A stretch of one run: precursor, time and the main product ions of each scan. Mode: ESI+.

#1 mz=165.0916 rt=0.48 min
156.9566 / 0.11, 137.9729 / 0.11, 133.9415 / 1.00, 124.0867 / 0.27
119.9627 / 0.31, 101.9523 / 0.28, 91.0515 / 0.14, 84.9593 / 0.30
83.9410 / 0.81, 66.9383 / 0.10

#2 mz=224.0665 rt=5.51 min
211.0145 / 0.14, 210.0132 / 0.13, 209.0117 / 1.00, 208.0319 / 0.12
207.0316 / 0.49, 193.0009 / 0.11, 191.9981 / 0.08, 191.0010 / 0.53
149.0235 / 0.24, 91.0553 / 0.11

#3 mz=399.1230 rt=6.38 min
399.1244 / 0.11, 379.3144 / 0.10, 305.0749 / 0.05, 214.0574 / 0.22
213.0555 / 1.00, 157.0633 / 0.12

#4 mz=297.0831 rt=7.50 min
285.0288 / 0.15, 284.0335 / 0.16, 283.0305 / 1.00, 281.0544 / 0.36
267.9984 / 0.19, 267.0016 / 0.43, 265.0166 / 0.17, 248.9868 / 0.18
225.0437 / 0.31, 81.0690 / 0.08

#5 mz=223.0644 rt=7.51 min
210.0260 / 0.07, 209.0130 / 1.00, 207.0334 / 0.57, 191.0022 / 0.25
151.0214 / 0.08, 130.9844 / 0.07, 91.0539 / 0.08, 84.9593 / 0.08

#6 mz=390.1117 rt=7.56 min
299.0631 / 0.41, 281.0515 / 0.13, 227.0362 / 0.12, 226.0455 / 0.20
225.0445 / 1.00, 224.0634 / 0.16, 223.0635 / 0.50, 207.0330 / 0.22
167.0554 / 0.19, 149.0248 / 0.10

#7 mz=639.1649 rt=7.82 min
639.1713 / 0.04, 623.1631 / 0.08, 622.1595 / 0.48, 621.1558 / 1.00
578.1784 / 0.04, 334.0790 / 0.10, 333.0773 / 0.30, 171.0157 / 0.06
155.0214 / 0.04, 153.0059 / 0.03

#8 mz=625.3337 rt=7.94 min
623.0309 / 0.28, 622.0288 / 1.00, 558.0146 / 0.03, 540.0057 / 0.12
477.9913 / 0.06

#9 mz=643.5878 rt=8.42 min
643.5898 / 0.34, 640.5666 / 0.12, 392.3074 / 0.10, 391.3062 / 0.33
389.2957 / 0.11, 171.0140 / 1.00, 155.0185 / 0.25, 153.0037 / 0.30
137.0083 / 0.22, 121.0130 / 0.25

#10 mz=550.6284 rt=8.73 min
550.6294 / 1.00, 298.3514 / 0.06

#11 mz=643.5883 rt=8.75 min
643.5821 / 0.24, 392.3085 / 0.15, 391.3048 / 0.40, 173.0108 / 0.13
172.0178 / 0.10, 171.0146 / 1.00, 155.0173 / 0.26, 153.0045 / 0.31
137.0091 / 0.31, 121.0134 / 0.15

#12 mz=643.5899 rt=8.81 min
643.5863 / 0.25, 640.5544 / 0.09, 407.3034 / 0.14, 392.3089 / 0.19
391.3048 / 0.43, 171.0145 / 1.00, 155.0194 / 0.19, 153.0037 / 0.34
137.0078 / 0.38, 121.0128 / 0.23

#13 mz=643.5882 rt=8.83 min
643.5801 / 0.14, 640.5631 / 0.10, 408.3027 / 0.10, 392.3075 / 0.23
391.3056 / 0.56, 171.0138 / 1.00, 155.0194 / 0.28, 153.0033 / 0.71
137.0087 / 0.41, 121.0137 / 0.34

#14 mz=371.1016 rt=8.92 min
355.0683 / 0.20, 303.0220 / 0.17, 299.0629 / 0.76, 287.0078 / 0.22
286.0101 / 0.37, 285.0100 / 1.00, 268.9822 / 0.20, 266.9985 / 0.31
91.0574 / 0.18, 73.0474 / 0.21

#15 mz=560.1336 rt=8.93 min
560.1319 / 1.00, 359.0690 / 0.10, 358.0698 / 0.14, 357.0684 / 0.15
356.0711 / 0.07, 302.0619 / 0.09, 301.0610 / 0.10, 227.0390 / 0.06
225.0638 / 0.11, 224.0651 / 0.08

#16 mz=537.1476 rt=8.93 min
371.1028 / 0.14, 357.0684 / 0.15, 356.0724 / 0.29, 355.0702 / 1.00
300.0612 / 0.16, 299.0620 / 0.57, 285.0092 / 0.60, 267.0009 / 0.16
225.0433 / 0.45, 223.0635 / 0.43

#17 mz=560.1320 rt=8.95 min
560.1309 / 1.00, 359.0700 / 0.07, 358.0702 / 0.08, 357.0750 / 0.10
301.0597 / 0.08, 300.0671 / 0.06, 287.0197 / 0.08, 285.0137 / 0.14
227.0380 / 0.08, 224.0655 / 0.11

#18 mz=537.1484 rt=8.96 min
371.1025 / 0.30, 356.0741 / 0.22, 355.0698 / 1.00, 300.0642 / 0.24
299.0641 / 0.61, 286.0103 / 0.33, 285.0101 / 0.61, 266.9970 / 0.26
225.0439 / 0.38, 223.0625 / 0.63

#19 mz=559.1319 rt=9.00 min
559.1304 / 1.00, 358.0638 / 0.10, 357.0681 / 0.21, 356.0815 / 0.08
301.0616 / 0.13, 287.0069 / 0.18, 285.0136 / 0.09, 281.0527 / 0.09
225.0433 / 0.14, 223.0661 / 0.25

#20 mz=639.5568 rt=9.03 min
639.5577 / 0.29, 408.3040 / 0.12, 407.3024 / 0.40, 391.3067 / 0.38
389.2924 / 0.13, 171.0149 / 1.00, 155.0195 / 0.43, 153.0025 / 0.48
137.0088 / 0.44, 121.0145 / 0.18

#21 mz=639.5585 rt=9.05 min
639.5587 / 0.22, 601.4927 / 0.07, 407.3018 / 0.25, 391.3092 / 0.18
172.0146 / 0.13, 171.0150 / 1.00, 155.0201 / 0.27, 153.0041 / 0.46
137.0099 / 0.31, 121.0125 / 0.12

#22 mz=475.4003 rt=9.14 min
475.4032 / 0.12, 392.3103 / 0.10, 239.1118 / 0.09, 223.1181 / 0.10
172.0172 / 0.17, 171.0141 / 1.00, 155.0206 / 0.24, 153.0037 / 0.41
137.0083 / 0.42, 121.0136 / 0.31

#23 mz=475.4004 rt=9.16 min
475.3976 / 0.10, 391.3052 / 0.11, 239.1128 / 0.11, 223.1179 / 0.13
172.0160 / 0.12, 171.0144 / 1.00, 155.0191 / 0.27, 153.0041 / 0.33
137.0076 / 0.37, 121.0130 / 0.35

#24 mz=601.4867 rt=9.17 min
601.4881 / 1.00, 281.1074 / 0.24, 267.0891 / 0.35, 247.0120 / 0.34
229.0015 / 0.82, 213.0056 / 0.42, 210.9918 / 0.20, 197.0107 / 0.30
194.9945 / 0.32, 179.0018 / 0.24

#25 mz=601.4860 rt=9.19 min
601.4888 / 1.00, 281.1052 / 0.28, 267.0875 / 0.28, 247.0112 / 0.35
229.0012 / 0.87, 214.9872 / 0.34, 213.0074 / 0.72, 197.0123 / 0.68
194.9957 / 0.48, 179.0024 / 0.39

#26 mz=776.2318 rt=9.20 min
429.0910 / 0.22, 371.1010 / 0.32, 359.0274 / 0.29, 357.0686 / 0.21
356.0706 / 0.30, 355.0729 / 1.00, 299.0617 / 0.23, 285.0081 / 0.25
270.2438 / 0.27, 223.0648 / 0.31

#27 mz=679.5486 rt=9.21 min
679.5505 / 1.00, 677.4937 / 0.07, 607.3835 / 0.05, 408.3062 / 0.05
353.2939 / 0.06, 339.0963 / 0.08, 337.1578 / 0.05, 123.0412 / 0.06

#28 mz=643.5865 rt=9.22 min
643.5876 / 0.30, 407.3005 / 0.12, 392.3064 / 0.19, 391.3067 / 0.49
173.0101 / 0.12, 171.0143 / 1.00, 155.0193 / 0.20, 153.0036 / 0.41
137.0095 / 0.36, 121.0128 / 0.21

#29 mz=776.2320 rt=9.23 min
429.0887 / 0.20, 371.1005 / 0.23, 359.0263 / 0.31, 357.0711 / 0.16
356.0728 / 0.39, 355.0712 / 1.00, 300.0639 / 0.30, 299.0618 / 0.34
270.2438 / 0.77, 223.0604 / 0.22

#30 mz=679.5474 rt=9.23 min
679.5501 / 1.00, 677.4631 / 0.07, 661.4465 / 0.05, 607.4058 / 0.04
171.0173 / 0.04

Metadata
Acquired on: maXis
Run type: blank
Method: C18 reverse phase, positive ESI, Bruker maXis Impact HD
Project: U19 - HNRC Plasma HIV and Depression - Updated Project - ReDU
